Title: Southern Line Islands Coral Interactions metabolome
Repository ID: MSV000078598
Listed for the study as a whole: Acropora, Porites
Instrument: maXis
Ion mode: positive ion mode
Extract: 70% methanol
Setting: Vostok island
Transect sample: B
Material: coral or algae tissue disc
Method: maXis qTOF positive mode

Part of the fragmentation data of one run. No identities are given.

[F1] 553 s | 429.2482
DOMINANT (over 50%): [158.9665,222.9857,317.1010]
INTERMEDIATE (10 to 50%): [121.1021,123.0416,138.9995,162.0026,167.0675,229.2059,258.1971,261.1381,313.1860,324.3326,426.3749]

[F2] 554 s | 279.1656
DOMINANT (over 50%): [149.0219]
INTERMEDIATE (10 to 50%): [95.0871,133.9957,145.1002,150.0263,151.0310,160.9895,161.9950,169.0918,180.0041,185.0836,187.1036,222.9843,242.0144]

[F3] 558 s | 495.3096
DOMINANT (over 50%): [93.0835,125.0992,158.9623,171.0063,177.1296,226.9541,290.2561,313.1445,318.0947,331.1432,360.3304,388.9808,493.2367,493.3421]

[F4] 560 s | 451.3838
DOMINANT (over 50%): [123.1157,194.0827,221.1310,413.2686,449.2406,449.2904,451.3791]
INTERMEDIATE (10 to 50%): [121.0979,121.8745,135.0832,185.1299,218.2077,393.2274,405.2849]

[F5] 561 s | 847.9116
DOMINANT (over 50%): [510.5597]
INTERMEDIATE (10 to 50%): [511.5644,512.5679]
MINOR (up to 10%): [194.1271,207.1393,335.2117,360.3230,438.4994,457.3553,462.2531,482.5338,508.5529,511.3014,844.5370]

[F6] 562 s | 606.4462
DOMINANT (over 50%): [276.1617,434.2933]
INTERMEDIATE (10 to 50%): [235.1339,258.1476,322.1644,323.1628,336.1767,364.1754,365.1624,415.3313,435.2985,475.4069,603.3942,604.5035]

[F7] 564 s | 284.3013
DOMINANT (over 50%): [266.2830]
INTERMEDIATE (10 to 50%): [80.9145,95.0874,98.0976,109.1015,112.1108,121.0889,137.0936,141.8603,153.0998,240.2741,252.2688,267.2855,284.2974]

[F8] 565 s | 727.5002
DOMINANT (over 50%): [226.9554,391.2855]
INTERMEDIATE (10 to 50%): [104.9915,343.1924,362.2221,388.1674,393.3133,403.2014,427.3944,553.3318,573.4081,685.4453,686.4237,725.5193]

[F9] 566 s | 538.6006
DOMINANT (over 50%): [536.5733]
INTERMEDIATE (10 to 50%): [107.0861,108.0811,172.9790,187.0082,237.1114,282.3139,491.0684,495.2606,495.3027,521.5826,522.5771,535.4180]
MINOR (up to 10%): [397.2823]

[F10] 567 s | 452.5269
DOMINANT (over 50%): [96.8889,109.0976,123.1168,159.0826,209.0765,214.2545,228.2685,283.1117,293.1451,305.2315,450.4918]
INTERMEDIATE (10 to 50%): [207.1671,380.4001,419.2341]

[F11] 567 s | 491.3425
DOMINANT (over 50%): [123.0424,233.1431,251.1307,261.1866,277.1424,290.8698,333.2019,375.3182,379.2032,380.2095,381.2274,473.3649,478.4492,489.3141]

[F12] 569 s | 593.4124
DOMINANT (over 50%): [591.3867]
INTERMEDIATE (10 to 50%): [233.0824,492.5648,531.3739]
MINOR (up to 10%): [99.0777,147.0802,165.1669,193.0969,258.2816,289.2090,323.1512,459.3792,474.2401,590.3854]

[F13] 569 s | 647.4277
DOMINANT (over 50%): [647.4195]
INTERMEDIATE (10 to 50%): [226.9519,235.1331,236.1370,284.2934,289.2665,311.1292,373.2758,377.2238,475.2754,547.0492,557.5263,576.3632,645.5022]

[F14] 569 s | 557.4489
DOMINANT (over 50%): [284.2952,285.3038]
INTERMEDIATE (10 to 50%): [155.1063,194.0744,226.9481,269.3226,313.2075,345.2815,429.3767,498.3069,499.3803,554.3801,554.8608,555.4528]

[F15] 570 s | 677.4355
DOMINANT (over 50%): [279.0836,321.3109,338.3390,674.4633]
INTERMEDIATE (10 to 50%): [221.0805,226.9472,239.0847,297.0867,340.3397,353.1609,617.4074,675.4506,675.4904,675.5343]

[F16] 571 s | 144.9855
DOMINANT (over 50%): [103.9536,105.9552,121.9626]
INTERMEDIATE (10 to 50%): [100.9585,103.9034,119.0824,131.9600,133.9661,134.0003]

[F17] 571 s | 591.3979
DOMINANT (over 50%): [193.0456,211.0616,213.0755,285.1287,479.2680,480.2675,529.4819,531.3729,531.4521,535.3231,588.4691,589.3722,589.4704,589.5204]

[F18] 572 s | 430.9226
DOMINANT (over 50%): [158.9624,226.9507,429.3380,429.3707]
INTERMEDIATE (10 to 50%): [175.1534,176.0448,225.1293,280.1588,364.1835,388.4128,415.2901,429.2859,429.2984,429.3458]

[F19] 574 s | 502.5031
DOMINANT (over 50%): [159.1126,161.0567,163.0709,165.0901,177.0683,235.1256,375.3214,403.3253,405.3566,442.3355,443.2969,485.4222,500.3606,500.5151]

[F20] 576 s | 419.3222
DOMINANT (over 50%): [149.0250]
INTERMEDIATE (10 to 50%): [107.0863,118.8351,150.0325,165.0877,213.1192,227.1379,241.1455,280.1259,333.1851,347.2334,353.3311,361.2804,417.2941]

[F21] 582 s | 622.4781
DOMINANT (over 50%): [226.9516,371.3399,510.5630,619.4285,619.4473,619.4609]
INTERMEDIATE (10 to 50%): [216.7838,249.1599,262.1135,303.1484,303.2004,309.3200,462.3695,469.3889]

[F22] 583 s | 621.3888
DOMINANT (over 50%): [619.3597,619.3932,619.4255]
INTERMEDIATE (10 to 50%): [139.0746,209.1223,455.1693,473.4509,476.3872,482.5583,504.4383,510.2887,578.4399,618.4968,619.7568]

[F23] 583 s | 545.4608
DOMINANT (over 50%): [457.4345,527.4370]
INTERMEDIATE (10 to 50%): [297.0320,303.1171,313.2000,317.1680,441.3608,445.3672,447.3038,458.4447,542.4128,543.3214,543.3712,543.4444]

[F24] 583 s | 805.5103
DOMINANT (over 50%): [466.5348]
INTERMEDIATE (10 to 50%): [115.0748,158.9660,184.0762,186.1248,208.1420,235.1285,244.8463,391.2539,467.5364,468.5382,510.5519,510.5899,805.5029]

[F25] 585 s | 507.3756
DOMINANT (over 50%): [393.2269,492.5486,505.3347]
INTERMEDIATE (10 to 50%): [181.0631,254.2845,258.2806,259.2900,282.3144,283.3186,286.3099,319.1953,397.3540,441.2939,448.2997]

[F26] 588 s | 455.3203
DOMINANT (over 50%): [452.5176,453.5194]
INTERMEDIATE (10 to 50%): [108.9998,109.0995,150.1395,169.0465,219.1109,228.2728,251.1304,307.1326,315.1533,387.1723,452.6718,453.3511]

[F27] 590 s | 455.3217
DOMINANT (over 50%): [452.5191,453.5244]
INTERMEDIATE (10 to 50%): [121.0627,133.1010,182.1037,192.1216,229.2752,243.2865,247.1282,257.2258,265.1285,267.1871,315.1632,332.2008]

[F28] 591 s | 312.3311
DOMINANT (over 50%): [312.3272]
INTERMEDIATE (10 to 50%): [98.0970,109.0985,116.1106,123.0439,123.0836,135.0554,152.1534,161.0921,175.1035,182.0260,283.1887,294.1648,310.2521]

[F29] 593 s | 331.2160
DOMINANT (over 50%): [331.2123]
INTERMEDIATE (10 to 50%): [163.0204,235.0344,240.2626,243.0595,247.1288,266.1574,273.1284,273.1744,274.2149,275.1319,313.1797,329.1877,329.2017]

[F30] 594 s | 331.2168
DOMINANT (over 50%): [121.1001,123.0462,215.0586,215.1053,232.1899,261.1288,273.2004,276.9437]
INTERMEDIATE (10 to 50%): [109.0664,135.0022]

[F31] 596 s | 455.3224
DOMINANT (over 50%): [452.5189,453.5187]
INTERMEDIATE (10 to 50%): [95.0850,123.1253,124.0812,137.1028,175.1268,175.1478,249.1846,319.2197,352.1041,399.2998,413.2721,453.2849]

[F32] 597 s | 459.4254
DOMINANT (over 50%): [151.1589,163.0758,170.1064,181.0897,193.1020,267.0893,300.1718,371.2425,373.2635,373.3596,441.3313,457.2834,457.3276,457.3971]

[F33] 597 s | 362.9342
DOMINANT (over 50%): [158.9653,226.9517,361.2699]
INTERMEDIATE (10 to 50%): [91.9785,171.0708,183.1714,193.0992,251.1585,261.1571,268.3072,275.1640,294.3213,361.1594,361.1937]

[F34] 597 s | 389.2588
DOMINANT (over 50%): [175.0847,178.9854,235.1283,251.1238,318.1823,319.1096,329.2073,387.2966]
INTERMEDIATE (10 to 50%): [95.0831,115.9860,188.9894,259.1316,289.1305,331.1873]

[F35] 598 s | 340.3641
DOMINANT (over 50%): [103.0975,116.1078,144.1380,162.9971,197.1137,228.2379,240.2280,338.3401]
INTERMEDIATE (10 to 50%): [106.0650,109.0995,128.1108,243.2450,256.2658,259.1285]

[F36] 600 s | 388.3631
DOMINANT (over 50%): [123.0814,165.0568,202.9858,208.0646,217.1034,226.2267,237.1502,261.1478,269.1656,277.1024,328.2911,331.2005,345.2357,361.1855]

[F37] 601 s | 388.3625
DOMINANT (over 50%): [121.1133,121.9976,125.1013,149.0250,205.0101,223.9934,261.1515,287.1448,288.1541,299.1942,303.2253,317.2113,329.2083,333.2217]

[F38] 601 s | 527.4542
DOMINANT (over 50%): [282.3222,524.6033,525.3455,525.4302,525.8454]
INTERMEDIATE (10 to 50%): [111.1109,226.9521,251.1340,277.1824,337.2008,459.3411,459.4160,497.1928,525.2823]

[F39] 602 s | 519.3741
DOMINANT (over 50%): [516.4407,517.3669,517.4112,517.4228,517.4567]
INTERMEDIATE (10 to 50%): [121.1022,165.0620,215.1373,249.1402,275.9739,333.1647,407.2349,517.3251,517.3911]

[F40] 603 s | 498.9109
DOMINANT (over 50%): [226.9516]
INTERMEDIATE (10 to 50%): [158.9649,172.1374,223.1301,227.9588,334.3120,359.2138,362.9290,388.3604,496.3235,496.8306,497.2422,497.3141,497.4104]

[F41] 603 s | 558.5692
DOMINANT (over 50%): [226.9522,441.3279,500.4549,555.4876]
INTERMEDIATE (10 to 50%): [215.1256,218.9402,265.1838,292.9099,321.1792,345.8253,391.2090,462.2629,555.4246,557.0469]

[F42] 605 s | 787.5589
DOMINANT (over 50%): [787.5488]
INTERMEDIATE (10 to 50%): [124.0795,209.0969,226.9522,243.9478,362.9219,483.2943,572.8429,575.4897,722.5027,727.5038,784.6038,785.5840,785.7209]

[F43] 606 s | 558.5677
DOMINANT (over 50%): [226.9514,555.4261,558.5596]
INTERMEDIATE (10 to 50%): [216.9236,253.0966,363.2114,375.3261,403.2882,457.3470,497.4065,501.4669,541.4223,555.4733,556.4645]

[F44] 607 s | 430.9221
DOMINANT (over 50%): [137.0544,158.9667,226.9534,373.3160,429.2583]
INTERMEDIATE (10 to 50%): [165.0921,226.9821,291.2165,309.1282,322.1855,356.1578,388.2940,428.3220,429.3168]

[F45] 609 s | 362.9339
DOMINANT (over 50%): [361.2664]
INTERMEDIATE (10 to 50%): [90.9767,132.9863,135.1177,158.9631,165.0890,171.0476,226.9489,273.2201,275.1744,335.7984,345.2115,361.1792,361.2318]

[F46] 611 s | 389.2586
DOMINANT (over 50%): [109.1035,123.0373,133.0988,149.0214,189.0144,206.1685,207.0840,230.1775,237.1473,254.8916,299.2008,319.2312,324.1824,387.1924]

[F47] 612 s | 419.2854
DOMINANT (over 50%): [417.2982]
INTERMEDIATE (10 to 50%): [178.0656,247.1754,277.1456,279.1605,281.1359,282.3118,313.1651,333.2139,359.1874,360.1159,361.2639,373.2641,417.2471]

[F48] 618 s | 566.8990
DOMINANT (over 50%): [226.9509]
INTERMEDIATE (10 to 50%): [158.9627,169.1324,253.1475,270.3137,282.3156,284.3192,335.2341,417.2893,506.5610,563.3681,563.8424,564.3863,565.3828]

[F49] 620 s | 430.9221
DOMINANT (over 50%): [158.9644]
INTERMEDIATE (10 to 50%): [107.0905,164.1200,203.0315,221.1577,231.1782,315.1975,333.1707,369.2074,387.2318,387.2906,415.2909,429.2598,429.3118]

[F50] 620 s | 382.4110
DOMINANT (over 50%): [158.1564]
INTERMEDIATE (10 to 50%): [111.1193,137.0963,159.1573,177.0553,179.1019,222.1563,251.1435,255.1207,280.3159,293.1692,315.1929,317.2184,336.3571]

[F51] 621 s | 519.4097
DOMINANT (over 50%): [519.4028]
INTERMEDIATE (10 to 50%): [123.1189,141.0226,237.1467,281.1125,299.0621,453.3287,517.3385,517.3502,517.3792,517.4476]
MINOR (up to 10%): [123.0836,169.0233,214.9767]

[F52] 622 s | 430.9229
DOMINANT (over 50%): [158.9647,429.2790]
INTERMEDIATE (10 to 50%): [90.9781,206.1170,207.1412,226.9495,230.8844,257.2578,277.1768,303.1589,321.1969,361.2308,426.5231,429.3245]

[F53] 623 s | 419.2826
DOMINANT (over 50%): [153.0532,209.1080,264.1670,305.2139,333.2029,401.2796,417.2130,417.2522,417.2939,417.3654]
INTERMEDIATE (10 to 50%): [52.9221,112.0505,283.1464,289.1444]

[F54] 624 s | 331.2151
DOMINANT (over 50%): [97.1064,107.0841,123.0416,128.9503,134.9836,162.0862,184.1102,185.1161,229.0855,271.1545,275.1742,315.1050,328.1973,329.1936]

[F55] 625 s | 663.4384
DOMINANT (over 50%): [226.9583,661.4677,661.5582]
INTERMEDIATE (10 to 50%): [122.0998,157.1106,294.2911,333.2140,362.9201,363.2492,403.3477,447.3188,494.5596,593.3290,660.4816]

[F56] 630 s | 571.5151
DOMINANT (over 50%): [233.1489,277.1387,459.4068,569.4348,569.4811]
INTERMEDIATE (10 to 50%): [111.1127,120.1228,234.2320,263.1298,270.8988,287.1307,437.2893,556.4968,568.8588]

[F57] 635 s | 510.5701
DOMINANT (over 50%): [254.2845,286.3086,492.5593,493.5551,507.5686,508.3344,508.5511]
INTERMEDIATE (10 to 50%): [106.9566,172.1167,183.0614,258.2787,455.3783,492.5983,507.3292]

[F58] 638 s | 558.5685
DOMINANT (over 50%): [216.9227,251.1289,499.4309,556.4550]
INTERMEDIATE (10 to 50%): [50.0616,125.0697,226.9532,313.8268,445.3288,445.3624,447.3078,457.2134,524.8585,549.6343]

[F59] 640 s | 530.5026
DOMINANT (over 50%): [127.0742,207.1321,338.3356,512.4748,513.4794,527.3168,527.4428,528.4376,528.5497]
INTERMEDIATE (10 to 50%): [99.0992,149.1337,175.1540,309.3439,471.3221]

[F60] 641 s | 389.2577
DOMINANT (over 50%): [387.2297,387.2912]
INTERMEDIATE (10 to 50%): [121.9712,137.1010,185.8321,193.0829,222.1089,249.1823,263.1268,297.1699,317.1829,331.2227,341.1954,387.1856]

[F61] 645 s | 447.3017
DOMINANT (over 50%): [447.2955]
INTERMEDIATE (10 to 50%): [158.9642,178.9882,344.8901,390.3048,399.2298,445.2799,445.3443]
MINOR (up to 10%): [161.0949,193.0888,279.2940,317.2115,387.2859,392.1708]

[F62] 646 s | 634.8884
DOMINANT (over 50%): [226.9517]
INTERMEDIATE (10 to 50%): [158.9650,575.4366,631.4489]
MINOR (up to 10%): [205.1670,209.1602,483.8020,494.5615,502.1982,521.3237,576.4297,630.9619,631.4778,631.5470]

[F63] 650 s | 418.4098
DOMINANT (over 50%): [109.0647,123.1040,153.0908,171.0680,205.0791,223.1311,235.1379,265.1752,266.1841,277.1667,307.1446,359.1943,359.2575,362.2394]

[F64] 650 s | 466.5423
DOMINANT (over 50%): [466.5358]
INTERMEDIATE (10 to 50%): [464.3038]
MINOR (up to 10%): [109.1019,123.1148,137.1104,190.1300,200.2056,338.1666,376.2470,396.3282,399.2936,401.3140,448.2925,463.3076]

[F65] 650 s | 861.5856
DOMINANT (over 50%): [494.5673,858.6118,858.6971]
INTERMEDIATE (10 to 50%): [121.1003,130.1626,193.0861,223.0860,226.0686,352.1056,495.5658,750.8323,801.5494,857.6010,857.6768]

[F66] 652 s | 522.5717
DOMINANT (over 50%): [520.5770]
INTERMEDIATE (10 to 50%): [177.0180,254.2894,285.3026,291.2364,335.1749,359.6816,405.3366,419.2746,461.3579,472.3864,506.5263,507.2408,520.3416]

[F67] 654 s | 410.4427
DOMINANT (over 50%): [123.0925,158.1554,159.1052,171.0945,186.1902,224.1034,234.1227,237.8098,261.1397,263.2041,296.3365,298.3167,299.1630,391.1934]

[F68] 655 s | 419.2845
DOMINANT (over 50%): [417.2382,417.3009]
INTERMEDIATE (10 to 50%): [193.0791,205.0869,263.1234,275.1429,279.1872,301.1560,307.2411,320.2099,347.2926,374.3302,401.2999,417.3415]

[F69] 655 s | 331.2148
DOMINANT (over 50%): [107.9655,127.1128,134.9999,162.9923,166.0557,203.1022,207.1012,209.8744,220.0608,248.2531,285.1851,294.1820,318.1227,329.1956]

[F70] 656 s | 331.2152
DOMINANT (over 50%): [331.2105]
INTERMEDIATE (10 to 50%): [93.0699,123.1101,150.1006,177.0869,238.1168,273.1642,275.1645,276.1592,284.3018,301.1663,329.1753,329.2008]

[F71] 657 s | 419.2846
DOMINANT (over 50%): [205.1153,361.2352,417.2915]
INTERMEDIATE (10 to 50%): [103.9522,112.0577,126.0357,158.9680,163.1498,249.1035,273.1609,329.2079,333.1740,351.0786,417.3697]

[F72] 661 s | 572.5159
DOMINANT (over 50%): [123.0771,141.9531,158.9633,166.1533,207.0957,226.9621,363.2542,418.3394,489.3290,503.2535,503.3984,569.3177,569.4071,570.5129]

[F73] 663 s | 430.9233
DOMINANT (over 50%): [158.9649,226.9513]
INTERMEDIATE (10 to 50%): [262.1718,277.1803,321.2364,415.3068,429.1911,429.2686,429.3163]
MINOR (up to 10%): [71.9538,169.1373,183.0963,239.1560,365.1569]

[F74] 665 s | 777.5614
DOMINANT (over 50%): [775.5323]
INTERMEDIATE (10 to 50%): [125.8506,158.9666,228.8212,247.0728,265.0700,267.0885,494.5724,495.5690,562.4824,774.5935,774.6400,774.6881,774.8541]

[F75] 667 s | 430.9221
DOMINANT (over 50%): [158.9650]
INTERMEDIATE (10 to 50%): [93.8994,133.0968,193.0899,196.1458,208.7633,225.0821,226.9507,229.0770,290.1443,312.2823,375.2863,384.2769,414.2779]

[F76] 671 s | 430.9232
DOMINANT (over 50%): [158.9644,226.9518]
INTERMEDIATE (10 to 50%): [159.9677,429.2361,429.2687,429.2989]
MINOR (up to 10%): [149.1077,249.0537,275.1584,279.1277,293.1378,354.2749,368.7718,428.9650]

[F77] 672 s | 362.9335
DOMINANT (over 50%): [158.9642,361.1986,361.2285,361.2710]
INTERMEDIATE (10 to 50%): [121.1020,123.0432,151.0382,169.0076,205.1549,223.1387,226.9542,257.1523,303.1600,321.9389]

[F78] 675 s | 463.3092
DOMINANT (over 50%): [463.3042]
INTERMEDIATE (10 to 50%): [154.1267,217.0719,223.0803,233.1154,249.1503,319.2427,347.2024,351.1692,393.2184,403.2346,403.2809,461.2634,461.2881]

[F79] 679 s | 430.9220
DOMINANT (over 50%): [158.9652]
INTERMEDIATE (10 to 50%): [90.9793,107.0801,165.0570,193.0858,226.9519,256.1707,261.1449,275.1217,293.1725,319.1281,359.2329,429.2634,429.3315]

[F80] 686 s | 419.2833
DOMINANT (over 50%): [401.3117,417.2572,417.2909]
INTERMEDIATE (10 to 50%): [123.0417,142.1143,198.1799,205.0840,221.0598,283.0916,332.2083,359.2469,375.2278,380.4505,417.3559]

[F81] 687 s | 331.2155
DOMINANT (over 50%): [54.9037,105.0673,123.0815,137.1266,185.9949,194.0773,219.0966,225.1148,240.2686,273.1593,289.1685,314.1771,316.2796,329.1926]

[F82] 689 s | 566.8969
DOMINANT (over 50%): [226.9514]
INTERMEDIATE (10 to 50%): [158.9655,227.9516,268.2948,282.3182,284.2963,564.3784,564.6036]
MINOR (up to 10%): [130.1556,226.2450,363.1821,501.4488,563.3810,564.6455]

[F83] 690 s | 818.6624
DOMINANT (over 50%): [818.6530]
INTERMEDIATE (10 to 50%): [158.9637,198.9658,226.9523,238.1419,243.9387,247.1760,309.2756,347.2415,685.4409,707.5262,783.5044,815.5744,816.5884]

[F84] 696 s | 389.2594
DOMINANT (over 50%): [123.0838,123.9686,184.9766,205.1441,222.9729,264.1319,287.1516,335.1974,352.9424,387.1984,387.2364]
INTERMEDIATE (10 to 50%): [149.0323,235.0893,277.1711]

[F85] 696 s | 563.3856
DOMINANT (over 50%): [226.9489]
INTERMEDIATE (10 to 50%): [108.0504,158.9629,159.1656,181.0849,263.1979,284.2939,318.0946,319.2066,371.1374,423.4057,458.3351,561.3477,561.5361]

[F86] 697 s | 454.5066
DOMINANT (over 50%): [254.2832]
INTERMEDIATE (10 to 50%): [108.0565,130.1602,158.9672,198.2197,226.2517,230.2445,231.2462,236.1310,258.2804,365.3244,383.3446,436.4846,437.4904]

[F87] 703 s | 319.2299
DOMINANT (over 50%): [105.0732,123.0394,123.0791,137.0914,145.0259,218.1868,235.0797,235.1285,251.1241,260.0136,263.1457,293.1312,304.2236,306.1672]

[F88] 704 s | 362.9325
DOMINANT (over 50%): [158.9637,361.2272,361.2710]
INTERMEDIATE (10 to 50%): [123.0411,177.1718,193.0833,207.0984,226.9535,237.1075,275.2043,277.1422,303.1566,303.1973,361.1945]

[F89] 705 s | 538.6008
DOMINANT (over 50%): [536.5690]
INTERMEDIATE (10 to 50%): [206.7949,235.1410,249.1131,256.2609,270.3230,282.3156,284.2909,492.5379,493.5500,535.3547,535.5595,535.5916,536.3873]

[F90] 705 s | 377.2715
DOMINANT (over 50%): [109.0997,175.0403,186.0355,193.0831,205.0727,320.1529,375.2394]
INTERMEDIATE (10 to 50%): [123.0418,124.0838,173.0160,181.0821,198.9906,231.7837,237.1413]

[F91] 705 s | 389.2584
DOMINANT (over 50%): [389.2529]
INTERMEDIATE (10 to 50%): [149.0267,164.9137,291.2228,331.1517,373.2179,387.2382]
MINOR (up to 10%): [161.0617,161.0895,161.1324,166.0966,178.9830,198.2527,318.2112]
